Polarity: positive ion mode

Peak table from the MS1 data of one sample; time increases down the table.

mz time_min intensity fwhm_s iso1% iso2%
737.415 4.49 6.9e1 5 - -
374.230 4.50 5.4e1 3 - -
128.953 4.50 3.8e1 15 - -
127.043 4.50 1.4e1 6 - -
141.962 4.51 4.9e1 9 - -
509.247 4.51 1.8e1 3 - -
514.923 4.52 2.1e1 3 - -
696.016 4.52 1.9e1 4 - -
597.184 4.52 5.2e1 6 - -
566.157 4.52 3.3e1 6 - -
701.156 4.52 1.5e1 3 - -
699.138 4.54 2.5e1 3 - -
147.046 4.56 2.4e1 3 - -
130.968 4.57 4.3e1 13 - -
759.219 4.57 2.0e1 5 - -
186.963 4.57 2.4e1 3 - -
155.004 4.57 2.2e1 5 - -
316.232 4.58 2.7e1 4 - -
141.965 4.60 4.5e1 6 - -
461.781 4.60 4.3e1 3 - -
102.096 4.61 2.0e1 8 - -
363.147 4.62 6.6e1 3 - -
163.135 4.62 6.3e1 4 - -
107.075 4.62 1.9e1 3 - -
111.984 4.62 1.5e1 3 - -
347.172 4.63 7.1e1 5 - -
285.177 4.63 5.1e1 3 - -
111.022 4.63 3.8e1 16 - -
481.246 4.63 2.7e1 5 - -
369.129 4.64 5.8e1 4 - -
500.277 4.64 1.7e1 5 - -
559.168 4.65 5.2e1 3 - -
359.152 4.65 3.9e1 4 - -
469.251 4.66 2.4e1 4 - -
578.166 4.68 3.4e1 5 - -
561.185 4.68 2.2e1 5 - -
540.256 4.69 4.6e1 6 - -
303.058 4.69 3.0e1 3 - -
111.984 4.69 1.4e1 5 - -
158.966 4.71 6.8e1 5 - -
533.207 4.72 2.5e1 3 - -
790.155 4.72 1.4e1 3 - -
557.176 4.73 4.3e1 5 - -
565.164 4.73 3.2e1 4 28 -
448.102 4.74 2.6e1 3 - -
113.970 4.74 4.3e1 6 - -
186.964 4.74 3.1e1 4 - -
102.094 4.74 2.1e1 4 - -
833.249 4.74 2.0e1 3 - -
866.460 4.74 2.0e1 5 - -
340.087 4.75 4.9e1 3 - -
698.745 4.75 1.9e1 3 116 -
344.261 4.76 5.7e1 3 - -
479.137 4.76 5.7e1 4 - -
112.019 4.76 1.6e1 4 - -
627.308 4.76 1.5e1 4 - -
128.956 4.77 3.6e1 16 - -
503.207 4.78 1.9e1 5 - -
322.066 4.79 4.3e1 4 - -
552.237 4.79 2.9e1 5 - -
111.020 4.79 3.6e1 13 - -
624.284 4.79 3.5e1 4 - -
487.220 4.79 2.4e1 3 - -
463.150 4.81 1.7e1 5 - -
758.374 4.82 6.7e1 4 76 -
823.214 4.84 5.8e1 3 - -
1134.216 4.84 3.6e1 3 - -
428.583 4.84 1.9e1 3 - -
854.147 4.85 6.7e1 3 - -
624.290 4.85 6.4e1 8 - -
805.960 4.85 4.9e1 3 - -
1654.405 4.85 4.7e1 3 - -
834.245 4.85 2.0e1 3 - -
1604.484 4.85 1.8e1 3 - -
195.071 4.85 2.6e1 4 - -
814.192 4.85 1.7e1 3 - -
333.096 4.86 4.7e1 2 - -
1625.360 4.86 3.9e1 3 - -
1264.376 4.87 4.9e1 2 - -
1565.394 4.87 2.5e1 4 - -
1594.348 4.88 5.3e1 4 95 -
1543.469 4.88 4.7e1 3 - -
797.684 4.88 4.4e1 4 - -
565.167 4.88 3.1e1 10 - -
875.439 4.88 2.5e1 4 - -
648.091 4.88 2.5e1 3 - -
1597.378 4.88 2.0e1 4 - -
793.208 4.89 6.2e1 3 44 -
875.237 4.89 3.4e1 4 - -
800.210 4.89 3.3e1 4 - -
729.533 4.89 2.9e1 5 - -
729.872 4.89 1.8e1 4 - -
730.188 4.89 1.6e1 6 - -
824.639 4.89 1.5e1 3 - -
626.303 4.90 1.6e1 6 - -
625.192 4.90 6.1e1 3 - -
785.230 4.90 2.5e1 5 - -
708.112 4.90 2.2e1 3 - -
339.100 4.91 2.3e1 4 - -
851.272 4.92 4.4e1 2 - -
709.114 4.92 2.8e1 3 - -
463.134 4.93 6.0e1 4 - -
141.963 4.93 5.9e1 17 - -
596.295 4.94 7.5e1 6 - -
607.172 4.94 2.6e1 7 - -
319.058 4.94 1.9e1 4 - -
789.179 4.94 1.8e1 4 - -
677.214 4.95 6.8e1 4 - -
225.078 4.95 6.1e1 2 - -
111.020 4.95 3.3e1 5 - -
742.210 4.96 3.7e1 3 - -
182.195 4.96 7.1e1 4 - -
581.170 4.97 5.5e1 4 - -
700.206 4.99 5.1e1 3 - -
110.022 4.99 1.4e1 12 - -
597.177 5.00 2.0e1 5 - -
534.223 5.01 5.8e1 5 - -
285.172 5.01 4.2e1 4 - -
728.157 5.01 1.4e1 4 - -
510.244 5.02 5.0e1 3 - -
301.173 5.02 4.3e1 3 - -
209.151 5.02 2.0e1 5 - -
733.141 5.03 2.2e1 4 - -
649.265 5.03 2.1e1 3 - -
112.020 5.03 1.7e1 12 - -
561.170 5.04 1.5e1 3 - -
824.191 5.04 1.5e1 4 - -
158.009 5.04 1.4e1 6 - -
539.184 5.05 3.9e1 3 - -
331.083 5.05 3.5e1 4 - -
677.159 5.05 2.0e1 4 - -
115.965 5.05 1.5e1 9 - -
596.178 5.06 3.7e1 4 - -
113.967 5.07 5.3e1 23 - -
341.143 5.07 3.6e1 4 - -
341.151 5.07 2.7e1 3 - -
102.093 5.07 2.0e1 7 - -
509.147 5.08 6.0e1 4 - -
130.970 5.08 5.0e1 34 - -
347.083 5.09 7.2e1 5 - -
289.101 5.10 4.1e1 3 - -
599.142 5.10 1.9e1 5 - -
307.106 5.11 7.1e1 3 - -
425.213 5.11 4.1e1 3 - -
145.051 5.11 3.2e1 3 - -
456.251 5.11 3.0e1 2 - -
479.128 5.11 2.8e1 5 - -
838.751 5.11 2.3e1 4 - -
463.168 5.12 5.6e1 3 - -
177.060 5.12 2.9e1 4 - -
154.998 5.12 1.8e1 4 - -
113.969 5.15 5.3e1 4 - -
351.075 5.15 2.0e1 5 - -
114.972 5.15 1.4e1 5 - -
393.213 5.16 5.4e1 4 - -
141.963 5.16 5.1e1 16 - -
186.962 5.16 3.5e1 13 - -
824.136 5.16 2.5e1 3 - -
378.241 5.16 1.5e1 4 - -
800.203 5.18 3.9e1 5 - -
588.328 5.18 5.0e1 3 - -
656.225 5.18 1.5e1 6 - -
655.191 5.19 3.8e1 4 - -
451.146 5.19 1.8e1 4 - -
477.292 5.20 5.1e1 2 - -
154.994 5.20 1.5e1 4 - -
449.113 5.21 2.0e1 3 - -
786.227 5.22 2.6e1 3 - -
112.020 5.22 1.8e1 12 - -
209.155 5.23 7.1e1 3 - -
357.142 5.23 7.0e1 2 - -
550.253 5.23 3.3e1 4 - -
351.076 5.23 3.1e1 3 - -
401.162 5.23 5.1e1 3 - -
105.037 5.24 3.8e1 3 - -
355.106 5.24 2.8e1 5 - -
892.198 5.24 2.8e1 4 - -
383.155 5.25 1.8e1 6 - -
891.183 5.26 6.5e1 3 - -
115.967 5.26 1.6e1 11 - -
588.092 5.29 7.3e1 6 24 -
1531.341 5.29 5.2e1 4 - -
731.272 5.29 3.0e1 3 - -
766.309 5.29 1.8e1 3 - -
354.095 5.29 6.6e1 5 - -
636.058 5.29 1.7e1 5 - -
605.104 5.29 1.4e1 4 - -
525.127 5.30 6.4e1 5 - -
330.078 5.30 2.8e1 4 - -
541.112 5.31 1.8e1 5 - -
215.190 5.32 5.5e1 3 - -
469.055 5.32 3.4e1 4 - -
948.487 5.33 2.5e1 3 - -
507.120 5.34 4.6e1 3 - -
536.273 5.34 2.6e1 4 - -
424.127 5.34 2.5e1 4 - -
565.166 5.34 2.2e1 3 - -
307.102 5.34 1.4e1 4 - -
133.103 5.34 7.0e1 4 - -
801.235 5.35 4.5e1 4 - -
